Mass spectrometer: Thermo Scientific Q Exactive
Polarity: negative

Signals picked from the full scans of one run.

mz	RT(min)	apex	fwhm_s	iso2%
115.040	9.47	4.9e5	40	-
173.004	9.47	4.6e5	30	-
172.957	9.47	2.9e5	30	-
215.014	9.47	1.6e5	20	-
251.115	9.47	1.4e5	11	-
95.025	9.47	1.2e5	104	-
141.071	9.47	1.2e5	15	-
83.025	9.47	5.0e5	5	-
208.934	9.47	4.5e5	32	-
120.016	9.47	1.5e5	23	-
265.075	9.48	2.1e5	79	-
300.168	9.48	1.7e5	15	-
267.090	9.48	1.4e5	25	-
87.020	9.48	1.6e5	16	-
105.989	9.49	5.3e5	3	-
215.065	9.49	3.6e5	13	-
103.040	9.49	2.9e5	8	-
164.005	9.49	1.7e5	5	-
140.963	9.49	1.1e5	18	-
83.025	9.50	4.9e5	1	-
357.109	9.50	2.8e5	16	-
180.041	9.50	1.1e5	16	-
284.167	9.50	1.5e5	10	-
121.014	9.50	1.2e5	22	-
134.047	9.51	5.7e5	59	-
147.045	9.51	5.7e5	6	-
138.019	9.51	4.6e5	47	-
227.201	9.51	2.3e5	2	-
241.217	9.51	1.6e5	2	-
113.060	9.51	1.3e5	29	-
343.172	9.51	2.5e5	10	-
414.245	9.51	1.7e5	7	-
188.046	9.52	5.1e5	15	-
272.099	9.52	4.4e5	20	-
92.928	9.52	3.3e5	5	-
338.164	9.52	1.7e5	10	-
190.042	9.52	1.5e5	13	-
150.056	9.52	1.4e5	24	-
285.157	9.52	1.1e5	9	-
322.114	9.52	1.1e5	14	-
261.182	9.53	7.8e5	8	-
119.947	9.53	4.6e5	4	-
286.088	9.53	3.0e5	13	-
202.025	9.53	2.7e5	33	9
145.025	9.53	1.7e5	6	-
143.071	9.53	1.5e5	374	-
165.022	9.53	1.4e5	19	-
321.130	9.53	1.1e5	15	-
83.025	9.53	5.0e5	2	-
336.148	9.53	2.5e5	13	-
334.093	9.53	1.4e5	6	-
132.094	9.54	4.5e5	57	-
101.024	9.54	3.4e5	32	-
228.064	9.54	1.7e5	35	-
102.019	9.54	1.6e5	8	-
85.999	9.54	5.2e5	2	-
106.041	9.55	1.8e5	2	-
77.015	9.55	1.4e5	9	-
83.025	9.56	4.3e5	15	-
129.019	9.56	1.7e5	36	-
158.020	9.56	3.7e5	6	-
199.055	9.56	2.6e5	11	-
182.032	9.57	1.6e5	6	-
196.061	9.58	7.1e5	7	-
173.082	9.58	4.1e5	6	-
242.078	9.58	3.6e5	31	-
206.030	9.58	1.2e5	6	-
206.049	9.58	1.2e5	4	-
322.069	9.58	5.1e5	7	-
88.004	9.58	2.9e5	9	-
126.019	9.59	4.0e5	9	-
344.098	9.59	4.0e5	6	-
317.048	9.59	3.3e5	5	-
185.022	9.59	2.6e5	5	-
342.083	9.59	1.9e5	5	-
197.808	9.59	1.6e5	5	-
313.086	9.59	1.5e5	5	-
105.019	9.59	1.4e5	8	-
106.041	9.59	1.3e5	3	-
224.067	9.59	1.1e5	6	-
254.015	9.59	4.2e5	48	-
98.025	9.59	3.3e5	10	-
99.045	9.59	2.6e5	4	-
259.073	9.59	1.9e5	6	-
497.172	9.59	1.6e5	5	-
294.094	9.59	1.4e5	8	-
217.083	9.59	1.3e5	5	-
177.040	9.59	1.2e5	7	-
103.003	9.59	1.2e5	30	-
287.034	9.59	1.1e5	5	-
261.028	9.60	4.6e5	6	-
221.066	9.60	3.8e5	6	-
350.109	9.60	2.1e5	6	-
259.120	9.60	1.6e5	6	-
319.094	9.60	1.4e5	5	-
201.113	9.60	1.4e5	5	-
96.960	9.60	1.3e5	7	-
195.811	9.60	1.3e5	5	-
286.141	9.60	1.3e5	5	-
145.061	9.60	1.2e5	5	-
145.050	9.60	1.2e5	8	-
305.045	9.60	5.9e5	6	-
73.029	9.60	4.4e5	10	-
181.029	9.60	2.1e5	6	-
279.094	9.60	2.1e5	5	-
250.068	9.60	1.9e5	6	-
297.046	9.60	1.1e5	7	-
76.970	9.61	2.0e5	22	-
173.056	9.61	1.4e5	6	-
165.019	9.62	5.7e5	6	-
85.999	9.62	4.4e5	4	-
306.040	9.62	3.1e5	6	-
173.093	9.62	2.6e5	6	-
139.051	9.62	2.3e5	6	-
171.066	9.62	1.4e5	8	-
114.019	9.62	1.1e5	108	-
199.969	9.62	9.2e5	7	-
175.025	9.62	2.4e5	7	-
196.072	9.62	2.3e5	6	-
475.189	9.62	1.3e5	4	-
158.939	9.63	2.2e5	14	-
131.043	9.64	2.2e5	10	-
157.087	9.64	1.2e5	243	-
295.050	9.64	3.3e5	7	-
137.892	9.64	1.9e5	9	-
170.079	9.64	1.7e5	18	-
131.084	9.65	8.6e5	56	-
135.894	9.65	6.1e5	10	-
343.054	9.65	5.2e5	9	-
106.041	9.65	1.4e5	2	-
171.102	9.65	1.3e5	347	-
221.990	9.65	5.4e5	10	-
115.076	9.65	4.1e5	34	-
131.042	9.65	2.3e5	18	-
117.928	9.65	1.7e5	11	-
101.061	9.66	4.0e5	21	-
194.905	9.66	2.3e5	10	-
85.999	9.67	4.8e5	2	-
132.900	9.67	3.1e5	7	-
156.001	9.67	1.3e5	86	-
87.045	9.68	3.2e5	12	-
99.926	9.69	1.9e5	14	-
143.107	9.69	5.2e5	241	-
115.040	9.69	4.3e5	4	-
101.061	9.69	4.0e5	3	-
116.972	9.69	2.2e5	1	-
153.868	9.70	2.5e5	18	-
87.009	9.70	1.8e5	20	-
190.043	9.70	1.3e5	12	-
155.865	9.72	1.7e5	15	-
101.061	9.73	4.2e5	2	-
131.139	9.73	1.8e5	8	-
94.925	9.73	3.0e5	8	-
119.947	9.74	5.3e5	4	-
101.061	9.74	4.0e5	2	-
115.040	9.75	4.5e5	23	-
208.934	9.75	2.1e5	31	-
116.972	9.76	2.4e5	4	-
235.072	9.77	1.3e5	16	-
294.179	9.78	2.3e5	70	-
101.061	9.78	4.2e5	4	-
74.024	9.79	1.2e5	4	-
94.925	9.80	2.9e5	1	-
116.035	9.81	1.6e5	23	-
175.001	9.82	1.4e5	39	-
94.925	9.84	3.5e5	2	-
173.056	9.84	2.5e5	6	-
83.025	9.84	3.7e5	5	-
199.170	9.84	2.2e5	309	-
164.058	9.85	1.3e5	18	-
101.061	9.86	4.0e5	3	-
94.925	9.86	3.4e5	2	-
96.970	9.87	2.0e5	66	-
135.030	9.88	2.1e5	20	-
74.024	9.88	1.1e5	3	-
205.050	9.88	1.3e5	25	-
284.267	9.89	1.2e5	89	-
101.061	9.89	4.4e5	2	-
115.076	9.93	4.0e5	15	-
94.925	9.93	3.4e5	8	-
101.061	9.95	4.3e5	3	-
83.025	9.95	3.8e5	3	-
92.928	9.97	5.0e5	29	-
87.045	9.99	3.2e5	20	-
83.025	10.00	3.9e5	5	-
119.947	10.02	6.0e5	24	-
184.927	10.03	1.9e5	30	14
101.061	10.03	4.1e5	7	-
282.084	10.03	2.5e5	32	-
182.930	10.04	4.1e5	30	-
116.928	10.04	2.6e5	11	-
83.025	10.05	3.7e5	5	-
106.041	10.06	1.5e5	2	-
121.944	10.09	2.1e5	29	-
101.024	10.11	2.4e5	12	-
101.061	10.11	4.3e5	6	-
98.025	10.11	1.6e5	14	-
76.970	10.12	1.4e5	24	-
87.045	10.12	2.9e5	4	-
329.152	10.12	1.2e5	42	-
87.009	10.13	1.6e5	11	-
128.072	10.14	2.0e5	63	-
83.025	10.14	3.6e5	2	-
157.123	10.16	5.8e5	315	-
181.966	10.16	3.8e5	12	-
79.957	10.16	2.8e5	3	-
183.963	10.17	1.3e5	14	-
87.045	10.18	3.1e5	2	-
356.171	10.19	1.5e5	67	-
115.040	10.21	4.4e5	12	-
273.000	10.22	1.1e5	35	-
256.059	10.22	1.1e5	37	-
87.009	10.23	1.5e5	6	-
418.000	10.23	1.3e5	15	-
131.041	10.23	1.3e5	8	-
521.032	10.23	1.1e5	14	-
101.061	10.24	4.1e5	3	-
129.056	10.24	3.3e5	76	-
116.928	10.24	1.2e5	7	-
138.019	10.25	3.9e5	6	-
83.025	10.25	3.9e5	6	-
286.978	10.25	1.2e5	33	-
124.051	10.25	4.6e5	2	-
87.045	10.25	3.0e5	10	-
123.962	10.26	3.8e5	2	-
101.061	10.26	4.3e5	3	-
283.078	10.26	1.9e5	23	-
145.050	10.27	1.2e5	13	-
277.084	10.27	1.1e5	13	-
73.029	10.28	5.5e5	108	-
123.963	10.30	5.4e5	12	-
247.166	10.30	1.5e5	14	-
125.010	10.30	8.6e5	34	-
101.061	10.30	4.2e5	87	-
187.003	10.31	1.5e5	37	-
115.076	10.31	4.1e5	148	-
125.007	10.31	3.2e5	31	-
129.056	10.33	2.8e5	5	-
106.981	10.33	1.1e5	32	-
87.020	10.33	1.1e5	15	-
125.004	10.36	1.4e5	35	-
126.011	10.38	2.4e5	33	-
150.039	10.39	3.6e5	59	-
87.045	10.41	2.7e5	62	-
230.046	10.45	1.4e5	60	-
106.041	10.45	1.1e5	5	-
134.047	10.48	4.8e5	95	-
124.051	10.48	4.2e5	4	-
124.052	10.49	3.0e5	1	-
123.963	10.53	4.1e5	4	-
124.051	10.56	3.8e5	4	-
130.134	10.56	3.2e5	5	-
87.020	10.56	1.6e5	22	-
123.963	10.57	3.6e5	6	-
130.040	10.57	2.9e5	3	-
124.052	10.64	2.9e5	7	-
130.041	10.64	2.0e5	5	-
123.964	10.66	3.1e5	5	-
124.052	10.77	2.8e5	5	-
241.086	10.79	1.4e5	39	-
130.040	10.79	1.3e5	5	-
123.963	10.80	2.7e5	7	-
102.056	10.80	1.4e5	42	-
152.048	10.80	1.3e5	37	-
140.035	10.83	2.5e5	17	-
184.025	10.83	1.3e5	19	-
96.045	10.85	1.1e5	17	-
297.145	10.85	1.1e5	20	-
123.963	10.86	2.4e5	2	-
179.989	10.86	1.2e5	7	-
140.963	10.86	1.1e5	11	-
124.051	10.88	2.3e5	3	-
180.143	10.88	1.2e5	2	-
141.069	10.88	1.1e5	3	-
123.964	10.91	2.1e5	2	-
179.990	10.91	1.2e5	3	-
140.964	10.91	1.1e5	2	-
124.051	10.92	2.1e5	4	-
123.963	10.96	2.0e5	6	-
179.988	10.96	1.6e5	6	-
140.963	10.96	1.2e5	6	-
209.949	10.97	2.0e5	23	-
537.664	10.97	1.8e5	30	-
180.143	11.00	1.6e5	7	-
141.070	11.00	1.2e5	9	-
116.031	11.01	1.6e5	6	-
93.034	11.03	1.5e5	56	-
124.052	11.04	1.5e5	5	-
116.112	11.04	1.5e5	4	-
163.040	11.05	2.3e5	45	-
514.672	11.05	1.4e5	32	-
265.044	11.05	1.3e5	29	-
238.025	11.05	1.2e5	34	-
116.031	11.06	1.8e5	2	-
123.962	11.06	1.7e5	2	-
116.111	11.07	2.1e5	2	-
124.051	11.07	1.8e5	2	-
141.070	11.07	1.2e5	2	-
525.664	11.11	3.4e5	28	-
119.947	11.11	1.9e5	34	-
123.964	11.11	1.8e5	3	-
179.990	11.11	1.8e5	3	-
140.964	11.11	1.3e5	5	-
327.063	11.11	2.0e5	35	-
180.144	11.14	1.7e5	12	-
262.069	11.20	3.4e5	37	-
116.111	11.21	3.4e5	5	-
179.988	11.21	1.7e5	8	-
116.031	11.23	3.7e5	6	-
123.962	11.23	2.0e5	5	-
140.962	11.23	1.3e5	8	-
141.071	11.24	1.2e5	6	-
501.665	11.25	2.5e5	23	-
119.050	11.25	1.5e5	46	-
235.953	11.26	2.3e5	23	-
208.934	11.26	1.2e5	11	-
524.656	11.27	3.1e5	19	-
172.958	11.27	1.4e5	17	-
513.664	11.28	1.5e5	22	-
124.984	11.29	1.6e5	31	-
225.015	11.29	4.2e5	26	-
525.158	11.29	1.5e5	20	-
222.015	11.29	1.2e5	31	-
502.166	11.29	1.2e5	16	-
138.019	11.31	4.3e5	99	-
124.051	11.31	2.3e5	3	-
141.070	11.31	1.5e5	8	-
116.112	11.32	4.2e5	2	-
179.989	11.33	1.4e5	6	-
141.069	11.35	1.3e5	3	-
116.033	11.36	1.5e5	2	-
116.111	11.37	4.3e5	3	-
124.051	11.37	2.3e5	3	-
180.142	11.37	1.1e5	3	-
210.999	11.38	2.2e5	49	-
116.031	11.39	4.9e5	5	-
123.963	11.39	2.5e5	6	-
140.963	11.39	1.5e5	6	-
101.024	11.42	2.5e5	72	-
123.964	11.44	2.7e5	2	-
140.964	11.44	1.5e5	2	-
418.000	11.45	1.4e5	34	-
116.031	11.46	5.3e5	4	-
140.962	11.46	1.6e5	7	-
124.053	11.47	1.6e5	5	-
183.004	11.47	1.7e5	64	-
116.112	11.48	5.8e5	7	-
116.033	11.50	4.3e5	2	-
116.031	11.52	6.4e5	5	-
116.112	11.53	6.1e5	3	-
279.192	11.54	1.5e5	6	-
263.068	11.54	1.3e5	8	-
156.990	11.54	7.6e5	69	-
290.102	11.55	3.7e5	6	-
127.001	11.55	1.1e5	57	-
217.003	11.56	8.2e5	25	-
198.074	11.56	7.8e5	24	-
203.023	11.56	7.0e5	32	-
258.083	11.56	2.8e5	21	-
228.083	11.56	1.6e5	6	-
223.020	11.56	1.2e5	37	-
352.121	11.56	4.6e5	6	-
123.963	11.56	3.8e5	3	-
166.014	11.56	1.2e5	53	-
129.055	11.57	2.9e5	74	-
202.026	11.57	5.7e5	29	10
283.028	11.57	1.2e5	26	-
94.972	11.58	1.1e5	45	-
115.040	11.59	5.4e5	101	-
160.842	11.59	2.5e5	2	-
209.949	11.59	1.3e5	2	-
162.839	11.60	2.2e5	2	-
322.069	11.61	1.2e5	2	-
182.032	11.61	1.1e5	5	-
116.035	11.62	2.9e5	2	-
145.025	11.62	1.5e5	6	-
384.087	11.62	1.5e5	2	-
196.061	11.62	6.9e5	7	-
99.006	11.63	1.6e5	27	-
360.071	11.63	7.9e5	5	-
146.046	11.63	7.2e5	5	-
144.030	11.63	4.6e5	8	-
338.048	11.63	2.1e5	5	-
250.068	11.63	1.3e5	5	-
259.057	11.63	1.1e5	4	-
196.072	11.64	1.7e5	5	-
139.051	11.64	1.6e5	6	-
199.055	11.64	1.1e5	13	-
356.113	11.64	1.1e5	4	-
199.969	11.64	6.9e5	7	-
98.025	11.64	2.4e5	10	-
126.019	11.64	1.9e5	8	-
158.020	11.64	1.2e5	6	-
96.960	11.64	1.2e5	6	-
362.106	11.65	7.3e5	5	8
124.053	11.65	3.5e5	1	-
221.066	11.65	2.6e5	5	-
266.019	11.65	2.1e5	16	-
201.113	11.65	1.2e5	5	-
119.035	11.65	2.4e5	16	-
